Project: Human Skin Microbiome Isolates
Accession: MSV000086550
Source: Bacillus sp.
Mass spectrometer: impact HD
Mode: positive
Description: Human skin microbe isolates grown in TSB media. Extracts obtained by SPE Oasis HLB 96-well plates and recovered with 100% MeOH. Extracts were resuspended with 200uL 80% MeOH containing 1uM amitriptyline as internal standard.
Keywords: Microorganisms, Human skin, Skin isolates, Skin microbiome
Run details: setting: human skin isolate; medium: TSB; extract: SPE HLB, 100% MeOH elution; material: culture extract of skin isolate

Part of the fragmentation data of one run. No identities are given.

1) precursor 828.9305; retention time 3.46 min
[341.1732; 100 / 244.1152; 30 / 673.3384; 25 / 434.1987; 21 / 342.1756; 20 / 226.1037; 18 / 360.1832; 17 / 526.2663; 11 / 645.3440; 11 / 644.3403; 11 / 531.2552; 9 / 674.3408; 8 / 323.1621; 8 / 436.2508; 7 / 616.3435; 7 / 395.2223; 7 / 263.1261; 6 / 245.1160; 6 / 488.2480; 6 / 435.2011; 6 / 406.2025; 6 / 115.0626; 5 / 209.0765; 5 / 120.0574; 5 / 183.1317; 4 / 646.3477; 4 / 408.2529; 4 / 527.2681; 3]

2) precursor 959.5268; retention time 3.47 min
[360.1835; 100 / 771.4433; 47 / 959.5255; 33 / 601.3342; 27 / 789.4180; 25 / 263.1263; 24 / 772.4465; 23 / 573.3394; 20 / 409.2020; 20 / 743.4464; 18 / 508.2743; 18 / 318.1351; 17 / 488.2483; 16 / 658.3568; 14 / 189.0696; 14 / 790.4198; 12 / 602.3383; 11 / 431.2235; 10 / 460.2511; 8 / 574.3400; 8 / 171.0576; 8 / 361.1858; 8 / 744.4491; 8 / 188.0855; 7 / 381.2082; 7 / 659.3585; 7 / 403.2282; 6 / 773.4479; 6]

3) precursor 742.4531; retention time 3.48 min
[211.1281; 100 / 441.3023; 92 / 183.1313; 76 / 155.0613; 48 / 324.2190; 45 / 742.4523; 40 / 231.1555; 33 / 625.3708; 33 / 512.2841; 33 / 399.1965; 30 / 484.2883; 29 / 442.3056; 27 / 284.1280; 26 / 302.1391; 24 / 597.3753; 19 / 127.0638; 18 / 371.2021; 16 / 626.3744; 16 / 212.1311; 14 / 245.1147; 14 / 217.1179; 12 / 370.2054; 12 / 513.2872; 11 / 325.2216; 10 / 274.1427; 10 / 485.2915; 10 / 184.1344; 10 / 120.0571; 10]

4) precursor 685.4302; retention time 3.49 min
[211.1281; 100 / 183.1311; 87 / 441.3019; 58 / 231.1555; 57 / 245.1147; 56 / 185.1469; 40 / 324.2184; 39 / 217.1179; 31 / 86.0692; 29 / 455.2605; 23 / 685.4292; 23 / 510.8002; 22 / 342.1729; 20 / 213.1438; 17 / 442.3048; 16 / 511.3023; 15 / 70.0359; 14 / 212.1311; 13 / 568.3477; 13 / 229.1392; 12 / 404.7196; 11 / 461.2649; 11 / 184.1345; 10 / 246.1183; 9 / 232.1590; 8 / 325.2211; 8 / 567.3433; 8 / 462.2721; 8]

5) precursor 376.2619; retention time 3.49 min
[106.0249; 100 / 95.0593; 19 / 109.0768; 18 / 322.2279; 17 / 120.0421; 16 / 135.0943; 13 / 88.0124; 11 / 81.0421; 10 / 102.0294; 10 / 133.0781; 9 / 107.0604; 9 / 340.2393; 9 / 121.0775; 8 / 180.0955; 8 / 147.0961; 8 / 235.1905; 7 / 161.1124; 7 / 123.0932; 7 / 93.0431; 6 / 217.1792; 6 / 119.0617; 6 / 338.2221; 5 / 105.0446; 5 / 97.0746; 4 / 175.1287; 4 / 107.0291; 4 / 74.0308; 4 / 149.1129; 4]

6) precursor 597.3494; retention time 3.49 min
[496.3092; 100 / 397.2378; 77 / 116.0464; 76 / 342.1730; 60 / 298.1648; 58 / 86.0693; 56 / 227.0878; 56 / 245.1013; 54 / 583.3221; 51 / 455.2605; 49 / 226.1041; 48 / 297.1758; 38 / 120.0570; 33 / 70.0362; 29 / 197.1115; 27 / 593.3648; 27 / 398.2418; 26 / 242.1355; 26 / 360.1844; 25 / 169.1140; 25 / 263.1265; 25 / 101.0456; 24 / 296.1848; 24 / 497.3111; 21 / 427.2679; 18 / 189.0697; 18 / 456.2631; 18 / 229.1406; 17]

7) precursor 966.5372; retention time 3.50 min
[360.1841; 100 / 361.1872; 23 / 508.2739; 20 / 409.2028; 17 / 263.1268; 16 / 607.3446; 8 / 509.2773; 6 / 381.2068; 6 / 480.2788; 5 / 410.2058; 4 / 459.2568; 3 / 608.3475; 3 / 362.1897; 3 / 169.1146; 3 / 310.1303; 3 / 264.1295; 2 / 197.1117; 2 / 296.1863; 2 / 195.0959; 1 / 481.2819; 1 / 382.2103; 1 / 510.2791; 1 / 268.1896; 1 / 460.2591; 1]

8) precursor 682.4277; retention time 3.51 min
[231.1557; 100 / 185.1469; 86 / 510.8001; 79 / 229.1396; 67 / 211.1282; 66 / 441.3021; 58 / 183.1310; 55 / 86.0693; 55 / 511.3015; 54 / 567.3430; 47 / 213.1438; 45 / 567.8446; 39 / 461.2647; 32 / 324.2183; 31 / 404.7208; 28 / 462.2710; 25 / 623.8854; 25 / 624.3884; 22 / 568.3475; 21 / 70.0362; 21 / 511.8027; 21 / 245.1147; 19 / 461.7664; 19 / 553.3456; 18 / 517.8085; 17 / 455.2607; 16 / 553.8466; 15 / 442.3056; 15]

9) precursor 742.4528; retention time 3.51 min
[211.1284; 100 / 441.3026; 85 / 183.1312; 80 / 155.0613; 53 / 324.2193; 45 / 231.1561; 35 / 742.4530; 33 / 625.3712; 31 / 512.2839; 30 / 399.1971; 30 / 484.2892; 26 / 284.1280; 25 / 302.1399; 24 / 442.3055; 24 / 127.0638; 21 / 597.3757; 18 / 189.0698; 18 / 371.2014; 16 / 245.1148; 16 / 217.1184; 14 / 229.1400; 14 / 212.1320; 14 / 626.3759; 13 / 169.1147; 12 / 360.1839; 12 / 370.2060; 11 / 263.1262; 11 / 120.0569; 11]

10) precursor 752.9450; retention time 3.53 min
[360.1838; 100 / 263.1265; 31 / 361.1870; 25 / 751.4382; 6 / 264.1297; 5 / 638.3524; 4 / 362.1892; 3 / 340.2395; 3 / 459.2556; 3 / 211.1281; 3 / 195.0956; 2 / 308.1866; 2 / 197.1113; 2 / 537.3006; 2 / 183.1316; 2 / 650.3884; 2 / 733.4280; 2 / 126.0320; 2 / 70.0359; 2 / 409.2386; 2 / 358.2502; 2 / 639.3544; 2 / 523.8130; 1 / 620.3415; 1 / 429.2659; 1 / 169.1144; 1 / 296.1863; 1 / 524.3141; 1]

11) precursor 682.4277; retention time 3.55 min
[211.1280; 100 / 231.1556; 82 / 183.1316; 81 / 441.3027; 77 / 185.1466; 63 / 360.1837; 63 / 324.2179; 53 / 229.1405; 51 / 510.7993; 51 / 245.1138; 50 / 86.0691; 37 / 263.1263; 37 / 213.1435; 34 / 511.3015; 31 / 567.3434; 28 / 455.2603; 27 / 217.1176; 23 / 70.0358; 23 / 567.8434; 22 / 442.3068; 21 / 568.3484; 21 / 461.2670; 18 / 404.7209; 18 / 361.1852; 17 / 342.1719; 17 / 462.2722; 16 / 326.2222; 15 / 169.1143; 15]

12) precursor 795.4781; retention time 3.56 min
[795.4780; 100 / 231.1557; 73 / 441.3024; 52 / 280.1541; 44 / 211.1281; 43 / 183.1315; 38 / 86.0693; 35 / 326.1617; 33 / 393.2431; 32 / 199.0908; 29 / 439.2514; 28 / 680.3927; 28 / 308.1505; 26 / 478.2633; 26 / 209.0760; 25 / 680.8951; 24 / 421.2398; 24 / 227.0877; 23 / 324.2191; 23 / 566.3182; 21 / 736.9387; 20 / 70.0359; 20 / 737.4391; 19 / 614.8459; 18 / 496.2741; 18 / 169.1143; 18 / 566.8199; 14 / 197.1113; 14]

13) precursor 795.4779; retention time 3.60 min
[231.1552; 100 / 795.4783; 98 / 360.1841; 78 / 211.1279; 75 / 183.1310; 67 / 189.0692; 63 / 441.3012; 63 / 86.0691; 59 / 280.1531; 53 / 393.2442; 49 / 326.1615; 48 / 199.0904; 44 / 793.5216; 40 / 227.0883; 39 / 70.0355; 38 / 263.1265; 37 / 324.2179; 37 / 439.2487; 37 / 308.1501; 34 / 209.0755; 32 / 680.3915; 30 / 478.2631; 29 / 197.1112; 29 / 421.2378; 29 / 169.1137; 27 / 229.1398; 26 / 470.2946; 25 / 680.8957; 25]

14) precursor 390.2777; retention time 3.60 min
[120.0420; 100 / 102.0295; 45 / 106.0246; 22 / 74.0316; 19 / 336.2437; 15 / 109.0761; 11 / 95.0592; 10 / 135.0947; 8 / 354.2549; 8 / 81.0424; 7 / 121.0445; 6 / 123.0939; 5 / 121.0778; 5 / 352.2389; 5 / 133.0795; 5 / 149.1114; 4 / 107.0602; 4 / 217.1801; 4 / 119.0620; 4 / 161.1125; 4 / 147.0961; 4 / 235.1908; 4 / 290.2345; 4 / 105.0444; 3 / 84.0169; 3 / 103.0329; 3 / 337.2467; 3 / 91.0274; 3]

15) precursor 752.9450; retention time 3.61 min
[360.1836; 100 / 263.1262; 35 / 361.1868; 24 / 264.1298; 6 / 751.4370; 5 / 638.3512; 4 / 362.1898; 3 / 459.2554; 3 / 195.0952; 3 / 211.1279; 3 / 308.1867; 3 / 197.1114; 2 / 70.0359; 2 / 537.3016; 2 / 183.1311; 2 / 409.2391; 2 / 126.0319; 2 / 650.3879; 2 / 296.1855; 2 / 639.3531; 2 / 733.4265; 2 / 169.1146; 2 / 620.3416; 2 / 523.8137; 1]

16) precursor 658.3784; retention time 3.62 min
[245.0997; 100 / 583.3228; 36 / 455.2602; 21 / 342.1728; 21 / 360.1848; 15 / 246.1028; 14 / 584.3242; 14 / 70.0357; 11 / 472.2875; 11 / 427.2649; 10 / 120.0571; 10 / 217.1176; 10 / 211.1278; 9 / 638.3500; 8 / 183.1316; 7 / 555.3276; 7 / 486.2677; 7 / 263.1257; 6 / 169.1145; 6 / 358.2036; 6 / 308.1873; 6 / 195.0959; 6 / 86.0686; 6 / 456.2641; 6 / 197.1115; 6 / 126.0317; 5 / 314.1768; 5 / 650.3895; 5]

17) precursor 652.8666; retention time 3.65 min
[409.2021; 100 / 583.3214; 81 / 508.2739; 72 / 169.1146; 65 / 342.1724; 65 / 381.2051; 59 / 455.2608; 57 / 245.1042; 49 / 116.0465; 49 / 368.2322; 46 / 310.1289; 45 / 227.0874; 34 / 584.3251; 31 / 197.1114; 29 / 120.0563; 26 / 360.1831; 26 / 70.0360; 25 / 427.2655; 23 / 86.0691; 23 / 410.2043; 23 / 480.2751; 23 / 509.2777; 23 / 292.1166; 22 / 217.1173; 20 / 382.2102; 19 / 456.2645; 19 / 263.1257; 18 / 607.3438; 18]

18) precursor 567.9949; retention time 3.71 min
[169.1144; 100 / 338.1258; 41 / 437.1984; 38 / 409.2021; 31 / 86.0693; 30 / 231.1556; 28 / 197.1110; 27 / 70.0359; 23 / 183.1305; 17 / 510.7988; 17 / 404.7204; 13 / 118.0628; 12 / 170.1178; 12 / 511.3025; 11 / 438.2004; 10 / 211.1286; 9 / 339.1302; 9 / 550.2842; 8 / 310.2025; 8 / 241.0683; 8 / 410.2054; 8 / 461.2648; 8 / 388.7360; 8 / 496.8036; 7 / 213.0708; 7 / 195.0598; 7 / 497.3045; 7 / 167.0614; 6]

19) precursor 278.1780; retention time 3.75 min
[191.0678; 100 / 233.1177; 71 / 218.0933; 70 / 117.0460; 61 / 205.0842; 55 / 105.0447; 53 / 91.0276; 48 / 155.0653; 36 / 179.0668; 35 / 203.0686; 32 / 278.1780; 31 / 178.0592; 31 / 204.0762; 29 / 192.0739; 25 / 129.0471; 22 / 193.0829; 16 / 115.0303; 14 / 217.0850; 11 / 219.0961; 10 / 234.1212; 9 / 141.0482; 9 / 206.0884; 9 / 190.0600; 7 / 84.0534; 5 / 118.0500; 5 / 106.0480; 5 / 103.0288; 5 / 231.1024; 5]

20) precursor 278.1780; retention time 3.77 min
[191.0678; 100 / 233.1178; 72 / 218.0933; 67 / 117.0461; 65 / 205.0845; 55 / 105.0448; 50 / 91.0276; 44 / 155.0651; 39 / 179.0668; 39 / 203.0691; 34 / 204.0756; 32 / 178.0592; 30 / 278.1783; 29 / 192.0733; 25 / 129.0470; 22 / 193.0832; 16 / 115.0301; 14 / 217.0855; 12 / 219.0962; 11 / 234.1215; 10 / 141.0483; 9 / 206.0882; 8 / 190.0597; 7 / 84.0532; 5 / 118.0495; 5 / 231.1023; 5 / 103.0290; 5 / 106.0480; 4]

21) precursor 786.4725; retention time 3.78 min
[231.1559; 100 / 441.3017; 57 / 211.1280; 50 / 86.0695; 45 / 183.1308; 44 / 393.2446; 38 / 478.2621; 36 / 566.3167; 32 / 324.2181; 31 / 421.2404; 28 / 614.8448; 23 / 552.3206; 22 / 280.1534; 21 / 70.0357; 20 / 566.8188; 19 / 360.1821; 18 / 671.3881; 17 / 552.8200; 16 / 615.3487; 15 / 479.2669; 14 / 442.3040; 14 / 308.1512; 14 / 671.8906; 13 / 263.1250; 11 / 422.2420; 11 / 189.0691; 11 / 615.8490; 11 / 185.1471; 10]

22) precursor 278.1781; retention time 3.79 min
[191.0678; 100 / 218.0932; 66 / 117.0459; 65 / 233.1176; 58 / 205.0842; 55 / 105.0447; 52 / 91.0277; 51 / 155.0651; 35 / 204.0761; 35 / 179.0668; 34 / 203.0688; 33 / 178.0591; 30 / 278.1782; 26 / 192.0737; 26 / 129.0471; 21 / 115.0305; 16 / 193.0830; 15 / 217.0855; 13 / 141.0484; 10 / 234.1208; 10 / 219.0969; 10 / 84.0532; 8 / 206.0877; 8 / 190.0597; 7 / 103.0295; 6 / 153.0489; 5 / 118.0494; 5 / 251.0681; 5]

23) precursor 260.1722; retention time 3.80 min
[81.0418; 100 / 123.0941; 79 / 102.0296; 74 / 120.0417; 60 / 74.0309; 58 / 98.9497; 20 / 95.0598; 16 / 79.0262; 13 / 84.0176; 8 / 97.0747; 7 / 130.9805; 7 / 116.9607; 7 / 82.0457; 7 / 67.0228; 7 / 242.1611; 6 / 136.0526; 6 / 107.0592; 5 / 121.0472; 5 / 196.1498; 5 / 109.0779; 5 / 91.0262; 5 / 148.9908; 5 / 103.0303; 5 / 70.0366; 4 / 156.0557; 4 / 75.0340; 4 / 155.0678; 4 / 111.0545; 4]

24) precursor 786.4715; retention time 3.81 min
[231.1555; 100 / 412.2604; 76 / 360.1812; 68 / 410.2446; 57 / 189.0687; 55 / 86.0695; 51 / 211.1279; 49 / 396.2302; 47 / 120.0574; 45 / 441.3011; 45 / 263.1271; 44 / 183.1315; 44 / 783.3970; 39 / 396.2637; 37 / 280.1539; 34 / 229.1405; 33 / 393.2389; 33 / 324.2171; 33 / 478.2585; 31 / 382.2471; 29 / 421.2389; 27 / 155.0604; 27 / 70.0358; 25 / 394.2462; 24 / 227.0870; 24 / 380.2354; 22 / 354.2550; 21 / 566.8156; 21]

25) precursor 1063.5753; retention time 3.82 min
[1063.5742; 100 / 433.1880; 16 / 631.3816; 7 / 198.2048; 6 / 227.0872; 5 / 586.3600; 4 / 517.3362; 4 / 415.1772; 3 / 434.1857; 3 / 547.2332; 3 / 278.1018; 3 / 314.1238; 3 / 136.0536; 3 / 632.3817; 3 / 320.1147; 2 / 840.4577; 2 / 614.3561; 2 / 643.2372; 2 / 1046.5543; 2 / 199.0904; 2 / 849.3365; 2 / 857.4780; 1 / 710.3013; 1 / 397.1659; 1 / 417.1318; 1 / 354.2650; 1 / 944.5152; 1 / 341.1365; 1]

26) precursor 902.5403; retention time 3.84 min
[506.2577; 100 / 902.5385; 49 / 318.1349; 44 / 431.2232; 33 / 507.2600; 27 / 284.1850; 26 / 171.0578; 15 / 403.2277; 14 / 369.2785; 13 / 120.0573; 8 / 714.4194; 8 / 319.1378; 8 / 227.1612; 8 / 601.3330; 7 / 528.2351; 7 / 432.2258; 7 / 449.2367; 7 / 827.5027; 6 / 261.1458; 6 / 619.3448; 6 / 360.1826; 6 / 488.2470; 5 / 336.1838; 5 / 86.0688; 5 / 199.1633; 5 / 508.2637; 5 / 189.0694; 5 / 290.1395; 4]

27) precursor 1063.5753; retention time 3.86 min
[1063.5756; 100 / 433.1878; 22 / 528.2372; 18 / 227.0873; 9 / 631.3828; 8 / 528.7373; 8 / 198.2036; 8 / 434.1852; 6 / 314.1237; 5 / 189.0696; 5 / 1061.5798; 5 / 360.1839; 5 / 586.3604; 5 / 136.0526; 4 / 1046.5514; 4 / 415.1784; 4 / 517.3331; 4 / 263.1273; 4 / 320.1137; 3 / 349.2073; 3 / 614.3573; 3 / 278.0999; 3 / 547.2379; 3 / 687.3003; 3 / 840.4531; 3 / 1060.5912; 3 / 367.2160; 3 / 244.1152; 3]

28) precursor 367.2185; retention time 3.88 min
[155.0649; 100 / 105.0449; 91 / 131.0629; 89 / 129.0471; 84 / 181.0826; 76 / 167.0658; 70 / 91.0276; 64 / 169.0819; 64 / 117.0457; 63 / 145.0800; 59 / 141.0482; 57 / 143.0637; 54 / 157.0809; 49 / 133.0427; 48 / 183.0983; 45 / 195.0991; 40 / 209.1161; 37 / 193.0836; 33 / 171.0978; 32 / 156.0710; 29 / 115.0302; 29 / 119.0250; 29 / 128.0392; 29 / 173.1140; 29 / 197.1143; 28 / 119.0614; 27 / 179.0669; 27 / 207.1002; 27]

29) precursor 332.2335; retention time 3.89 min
[106.0247; 100 / 88.0128; 25 / 109.0766; 24 / 135.0954; 23 / 121.0767; 22 / 182.0970; 22 / 136.0906; 16 / 95.0584; 12 / 119.0632; 11 / 91.0277; 11 / 97.0746; 11 / 133.0788; 10 / 79.0252; 10 / 296.2098; 9 / 191.1628; 8 / 143.0640; 8 / 108.0564; 7 / 147.0950; 7 / 131.0627; 7 / 93.0438; 7 / 110.0456; 7 / 209.1730; 6 / 155.0638; 6 / 60.0161; 6 / 149.1118; 6 / 105.0437; 6 / 120.0574; 6 / 107.0629; 6]

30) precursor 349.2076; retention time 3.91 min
[98.9497; 100 / 120.0418; 93 / 129.0471; 85 / 167.0653; 82 / 155.0649; 78 / 181.0822; 77 / 141.0479; 70 / 117.0455; 60 / 105.0445; 49 / 168.0721; 46 / 102.0294; 46 / 195.0993; 45 / 169.0810; 44 / 157.0807; 43 / 234.9969; 42 / 179.0662; 41 / 153.0504; 41 / 183.0983; 41 / 116.9620; 41 / 131.0623; 38 / 158.9767; 36 / 143.0635; 36 / 165.0500; 35 / 91.0274; 33 / 145.0802; 33 / 209.1162; 32 / 74.0314; 31 / 166.0565; 30]

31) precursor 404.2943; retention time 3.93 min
[120.0419; 100 / 102.0295; 41 / 74.0314; 21 / 95.0594; 12 / 109.0765; 9 / 368.2722; 9 / 121.0458; 7 / 350.2603; 6 / 322.2638; 5 / 81.0421; 5 / 133.0795; 5 / 150.0369; 4 / 135.0948; 4 / 249.2069; 4 / 312.2055; 4 / 84.0172; 4 / 149.1111; 4 / 97.0745; 4 / 161.1120; 4 / 123.0938; 3 / 121.0784; 3 / 133.0087; 3 / 369.2738; 3 / 147.0961; 3 / 107.0601; 3 / 105.0443; 3 / 175.1288; 3 / 104.0283; 3]

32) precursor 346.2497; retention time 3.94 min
[120.0420; 100 / 102.0296; 54 / 74.0314; 24 / 106.0252; 18 / 310.2273; 13 / 135.0945; 11 / 109.0767; 11 / 95.0594; 9 / 121.0776; 8 / 93.0437; 5 / 121.0454; 5 / 81.0420; 5 / 149.1121; 4 / 264.2210; 4 / 97.0753; 4 / 88.0115; 4 / 84.0171; 4 / 107.0609; 4 / 191.1632; 3 / 83.0580; 3 / 209.1734; 3 / 123.0937; 3 / 155.0662; 3 / 69.0411; 3 / 139.0904; 3 / 136.0961; 3 / 169.0820; 3 / 153.1078; 2]

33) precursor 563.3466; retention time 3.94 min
[182.0989; 100 / 253.1449; 55 / 225.1490; 29 / 183.1018; 27 / 157.0808; 27 / 143.0633; 25 / 251.1301; 23 / 145.0789; 22 / 70.0365; 22 / 169.0818; 20 / 451.2886; 19 / 136.0891; 19 / 164.0876; 19 / 211.1315; 17 / 120.0572; 17 / 223.1319; 16 / 155.0648; 16 / 131.0630; 16 / 209.1163; 16 / 270.1721; 15 / 184.1143; 15 / 235.1329; 14 / 197.1132; 14 / 119.0609; 13 / 132.0432; 13 / 171.0595; 13 / 121.0410; 13 / 133.0780; 12]

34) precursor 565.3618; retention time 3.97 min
[182.0989; 100 / 253.1446; 38 / 563.3530; 34 / 251.1283; 31 / 565.3683; 30 / 145.0796; 27 / 157.0804; 27 / 211.1296; 26 / 223.1344; 26 / 129.0797; 24 / 183.1004; 23 / 159.0959; 22 / 225.1485; 20 / 143.0624; 19 / 70.0356; 19 / 136.0903; 18 / 209.1157; 18 / 120.0568; 18 / 234.0970; 17 / 169.0829; 16 / 171.0961; 15 / 119.0618; 15 / 155.0636; 14 / 181.0805; 13 / 211.0952; 13 / 171.0588; 13 / 423.2068; 13 / 309.1917; 13]

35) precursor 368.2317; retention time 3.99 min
[368.2329; 100 / 155.0647; 51 / 91.0281; 48 / 129.0468; 47 / 131.0623; 45 / 167.0666; 44 / 105.0444; 43 / 117.0462; 38 / 145.0802; 37 / 197.1146; 35 / 157.0793; 34 / 169.0814; 33 / 350.2201; 32 / 143.0640; 30 / 141.0470; 27 / 181.0815; 27 / 195.1003; 26 / 171.0982; 25 / 183.0992; 24 / 119.0609; 22 / 198.2048; 22 / 128.0098; 21 / 209.1158; 21 / 168.0712; 20 / 229.0464; 20 / 366.2162; 20 / 93.0432; 19 / 119.0258; 19]

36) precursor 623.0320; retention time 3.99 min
[540.0039; 100 / 623.0317; 91 / 477.9850; 40 / 558.0148; 33 / 393.9641; 23 / 475.9887; 22 / 455.9826; 19 / 413.9713; 15 / 415.9658; 14 / 331.9445; 12 / 541.0071; 10 / 351.9524; 9 / 289.9315; 7 / 457.9787; 7 / 373.9581; 5 / 291.9271; 5 / 287.9364; 5 / 478.9826; 4 / 189.0696; 4 / 353.9465; 4 / 290.9158; 4 / 395.9619; 4 / 269.9250; 4 / 333.9396; 4 / 559.0168; 4 / 329.9491; 4 / 125.9687; 4]

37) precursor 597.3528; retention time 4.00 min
[503.3088; 100 / 182.0992; 74 / 215.1275; 47 / 157.0805; 44 / 145.0800; 22 / 197.1149; 21 / 119.0625; 20 / 173.1121; 18 / 504.3142; 18 / 206.1004; 17 / 171.0574; 16 / 143.0635; 15 / 183.1015; 15 / 70.0359; 15 / 155.0641; 15 / 459.3177; 14 / 131.0624; 14 / 216.1286; 13 / 164.0874; 13 / 169.0822; 13 / 165.0712; 12 / 136.0906; 12 / 171.0961; 12 / 120.0581; 11 / 239.1276; 11 / 162.0732; 11 / 133.0793; 10 / 207.1019; 10]

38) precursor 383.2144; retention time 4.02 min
[131.0636; 100 / 129.0466; 95 / 143.0641; 94 / 91.0274; 92 / 105.0449; 89 / 117.0460; 79 / 167.0658; 79 / 155.0648; 72 / 141.0483; 65 / 169.0826; 58 / 157.0808; 51 / 181.0830; 48 / 133.0786; 47 / 193.0827; 45 / 145.0795; 42 / 133.0428; 42 / 119.0620; 42 / 195.0997; 41 / 183.0982; 39 / 179.0678; 39 / 207.1012; 39 / 107.0239; 34 / 205.0841; 34 / 185.1132; 33 / 171.0976; 33 / 93.0429; 32 / 159.0595; 32 / 147.0601; 32]

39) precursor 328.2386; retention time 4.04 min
[106.0251; 100 / 88.0126; 20 / 95.0594; 16 / 81.0420; 16 / 185.0531; 16 / 109.0768; 14 / 135.0942; 14 / 310.2255; 12 / 149.1119; 11 / 107.0611; 11 / 121.0779; 11 / 123.0938; 10 / 83.0579; 9 / 93.0426; 8 / 152.0499; 8 / 223.1917; 6 / 97.0753; 6 / 69.0406; 5 / 213.0511; 5 / 264.2206; 5 / 60.0154; 5 / 79.0261; 4 / 107.0268; 4 / 67.0239; 4 / 120.0580; 3 / 163.1284; 3 / 205.1800; 3 / 208.1529; 3]

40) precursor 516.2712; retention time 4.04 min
[184.1883; 100 / 136.0538; 90 / 227.0883; 30 / 278.1023; 20 / 199.0907; 18 / 209.1735; 17 / 233.0774; 15 / 185.1915; 15 / 314.1237; 15 / 250.1058; 15 / 296.1135; 13 / 397.1667; 12 / 87.0283; 10 / 137.0571; 9 / 340.2487; 9 / 261.0740; 9 / 307.0821; 8 / 327.2570; 8 / 414.1950; 7 / 379.1541; 7 / 415.1788; 7 / 70.0358; 7 / 396.2792; 6 / 279.0865; 6 / 432.2064; 6 / 503.3233; 6 / 285.2435; 6 / 441.3012; 5]

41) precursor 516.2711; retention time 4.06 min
[184.1881; 100 / 136.0537; 89 / 227.0881; 29 / 199.0906; 21 / 209.1733; 19 / 278.1016; 18 / 314.1244; 16 / 250.1053; 15 / 233.0773; 15 / 296.1131; 14 / 397.1677; 13 / 185.1917; 13 / 87.0280; 12 / 70.0358; 10 / 307.0830; 9 / 340.2504; 9 / 137.0575; 9 / 279.0870; 9 / 261.0732; 8 / 415.1775; 8 / 414.1942; 8 / 327.2547; 7 / 432.2035; 7 / 285.2426; 7 / 396.2803; 7 / 396.1814; 6 / 441.3005; 6 / 379.1537; 6]

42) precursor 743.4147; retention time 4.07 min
[182.0994; 100 / 251.1297; 46 / 432.2479; 37 / 223.1328; 23 / 563.3462; 19 / 183.1019; 17 / 253.1446; 17 / 234.0982; 16 / 209.1163; 14 / 449.2743; 13 / 433.2520; 12 / 145.0801; 12 / 565.3611; 12 / 382.2317; 12 / 252.1321; 10 / 136.0903; 10 / 260.1150; 10 / 184.1137; 9 / 268.1569; 9 / 564.3510; 9 / 384.2451; 8 / 171.0977; 8 / 143.0642; 8 / 157.0811; 8 / 147.0957; 8 / 164.0874; 8 / 286.1322; 7 / 434.2609; 7]

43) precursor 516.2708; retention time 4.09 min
[184.1881; 100 / 136.0538; 90 / 227.0878; 31 / 278.1022; 17 / 185.1911; 17 / 209.1736; 16 / 250.1051; 15 / 199.0903; 14 / 314.1245; 13 / 397.1658; 12 / 296.1137; 11 / 233.0765; 11 / 87.0282; 10 / 137.0569; 10 / 340.2500; 8 / 414.1932; 8 / 415.1762; 8 / 307.0829; 8 / 432.2043; 8 / 70.0360; 7 / 379.1543; 7 / 261.0747; 7 / 503.3182; 6 / 161.0725; 6 / 327.2536; 6 / 366.1214; 6 / 119.0251; 5 / 396.2785; 5]

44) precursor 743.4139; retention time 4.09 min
[182.0995; 100 / 253.1450; 33 / 251.1294; 28 / 432.2481; 25 / 565.3622; 24 / 384.2461; 19 / 223.1329; 16 / 234.0979; 15 / 183.1019; 15 / 225.1485; 14 / 434.2639; 12 / 563.3464; 12 / 382.2384; 12 / 209.1161; 10 / 184.1149; 10 / 433.2510; 10 / 136.0902; 9 / 145.0796; 9 / 449.2751; 8 / 260.1150; 8 / 147.0955; 8 / 211.1322; 8 / 254.1473; 8 / 157.0813; 8 / 235.1341; 8 / 164.0877; 7 / 451.2903; 7 / 268.1573; 7]

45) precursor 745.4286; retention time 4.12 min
[182.0994; 100 / 251.1294; 40 / 432.2482; 36 / 253.1446; 23 / 563.3447; 21 / 223.1328; 20 / 183.1015; 16 / 234.0980; 14 / 565.3614; 13 / 209.1156; 12 / 145.0795; 11 / 384.2454; 11 / 382.2305; 10 / 268.1569; 10 / 449.2757; 10 / 225.1491; 10 / 136.0904; 10 / 260.1149; 9 / 433.2525; 9 / 147.0952; 9 / 157.0805; 8 / 184.1133; 8 / 252.1319; 8 / 164.0875; 8 / 171.0973; 8 / 143.0638; 8 / 434.2618; 8 / 159.0967; 7]

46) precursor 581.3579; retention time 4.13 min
[182.0990; 100 / 223.1321; 33 / 251.1294; 28 / 209.1169; 23 / 407.2115; 22 / 183.1006; 21 / 136.0892; 18 / 441.2675; 16 / 432.2470; 15 / 143.0629; 15 / 145.0787; 13 / 119.0610; 13 / 162.0705; 13 / 263.1260; 12 / 129.0782; 12 / 164.0877; 12 / 155.0629; 11 / 197.1161; 11 / 171.0981; 11 / 169.0810; 11 / 135.0209; 11 / 147.0943; 11 / 70.0363; 10 / 131.0612; 10 / 382.2292; 10 / 181.0824; 9 / 133.0788; 9 / 157.0800; 9]

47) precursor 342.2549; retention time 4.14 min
[120.0417; 100 / 102.0297; 66 / 74.0315; 34 / 106.0246; 20 / 240.2173; 13 / 95.0590; 12 / 135.0945; 9 / 81.0417; 9 / 149.1115; 8 / 324.2437; 7 / 107.0609; 7 / 278.2345; 7 / 109.0768; 7 / 83.0578; 5 / 123.0934; 5 / 93.0440; 5 / 97.0747; 5 / 280.2177; 5 / 69.0414; 4 / 121.0784; 4 / 147.0960; 3 / 163.1278; 3 / 121.0443; 3 / 91.0277; 3 / 84.0182; 3 / 326.2248; 3 / 111.0924; 3 / 79.0262; 3]

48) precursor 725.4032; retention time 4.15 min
[182.0991; 100 / 542.2531; 65 / 251.1293; 62 / 542.7549; 50 / 432.2480; 47 / 223.1326; 28 / 563.3457; 22 / 543.2557; 19 / 209.1160; 19 / 449.2753; 18 / 252.1320; 18 / 433.2520; 17 / 183.1013; 17 / 234.0974; 17 / 382.2322; 16 / 145.0795; 15 / 143.0635; 12 / 157.0802; 12 / 268.1574; 12 / 260.1150; 11 / 136.0905; 11 / 131.0626; 11 / 171.0982; 11 / 184.1142; 10 / 159.0967; 10 / 564.3500; 10 / 233.1174; 10 / 253.1447; 9]

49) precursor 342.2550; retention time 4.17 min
[120.0419; 100 / 102.0295; 63 / 74.0315; 31 / 135.0945; 8 / 95.0593; 8 / 324.2444; 8 / 93.0428; 7 / 107.0607; 6 / 121.0780; 6 / 123.0940; 6 / 149.1122; 6 / 109.0767; 6 / 84.0166; 6 / 97.0751; 5 / 83.0580; 5 / 81.0428; 4 / 278.2322; 4 / 121.0449; 4 / 103.0326; 4 / 106.0243; 3 / 223.1918; 3 / 205.1787; 3 / 91.0271; 2 / 79.0249; 2 / 67.0233; 2 / 69.0403; 2 / 137.1111; 2 / 133.0791; 1]

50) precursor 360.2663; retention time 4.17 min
[120.0419; 100 / 102.0295; 55 / 74.0314; 27 / 324.2436; 8 / 135.0943; 8 / 121.0450; 6 / 95.0598; 5 / 121.0779; 5 / 149.1123; 4 / 107.0605; 4 / 123.0935; 4 / 109.0761; 4 / 81.0419; 4 / 83.0577; 4 / 84.0170; 3 / 278.2347; 3 / 93.0436; 3 / 97.0752; 3 / 223.1906; 2 / 103.0329; 2 / 325.2439; 2 / 69.0414; 2 / 205.1792; 2 / 296.2465; 2 / 163.1288; 1 / 79.0265; 1 / 111.0545; 1 / 136.0908; 1]

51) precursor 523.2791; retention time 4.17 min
[198.2047; 100 / 136.0536; 78 / 227.0879; 25 / 199.0905; 18 / 278.1017; 16 / 199.2080; 15 / 250.1062; 14 / 397.1661; 14 / 233.0780; 13 / 314.1246; 13 / 296.1140; 12 / 137.0565; 11 / 223.1900; 9 / 414.1923; 8 / 70.0359; 8 / 415.1790; 7 / 87.0285; 7 / 307.0826; 7 / 261.0748; 7 / 205.1783; 6 / 341.2704; 6 / 379.1550; 6 / 396.1802; 6 / 354.2674; 6 / 375.1219; 5 / 119.0254; 5 / 337.2390; 5 / 432.2041; 5]
